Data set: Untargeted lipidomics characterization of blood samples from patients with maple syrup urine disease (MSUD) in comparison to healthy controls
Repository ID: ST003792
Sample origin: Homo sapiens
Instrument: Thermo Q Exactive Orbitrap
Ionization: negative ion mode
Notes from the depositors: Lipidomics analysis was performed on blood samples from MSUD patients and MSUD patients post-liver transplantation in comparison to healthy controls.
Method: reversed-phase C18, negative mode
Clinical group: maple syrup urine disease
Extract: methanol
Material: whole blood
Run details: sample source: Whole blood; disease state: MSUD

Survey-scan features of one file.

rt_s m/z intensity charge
139 397.3322 2.6e4 -
139 465.3587 1.8e4 -
139 149.0597 1.8e4 -
139 766.4869 1.7e4 -
139 539.4317 1.8e5 1
139 471.3326 6.9e4 -
139 294.1344 3.0e4 -
139 906.4997 1.9e4 -
139 387.2755 1.8e4 -
139 842.4821 1.5e4 -
139 820.4967 1.4e4 -
139 311.2956 1.3e4 -
140 665.3556 1.8e5 1
140 332.1740 1.8e5 2
140 543.2966 7.5e4 1
140 638.4040 3.0e4 -
140 692.4150 2.1e4 -
140 200.8582 1.8e4 -
140 922.5644 1.4e4 -
140 393.1720 1.3e4 -
140 650.4048 1.3e4 -
140 221.1211 1.2e4 -
140 161.9345 1.2e4 -
140 191.9829 1.1e4 -
141 433.3324 1.5e5 1
141 594.3777 4.8e4 -
141 604.3625 4.7e4 -
141 219.1751 4.0e4 -
141 421.2726 3.5e4 -
141 592.3622 3.3e4 -
141 898.5088 3.2e4 -
141 411.2518 2.7e4 -
141 493.3897 2.5e4 -
141 349.2430 2.0e4 -
141 447.1342 1.2e4 -
141 464.3163 1.5e5 1
141 426.3590 5.1e4 -
141 560.3357 4.8e4 1
141 565.3896 3.6e4 -
141 285.2709 3.6e4 -
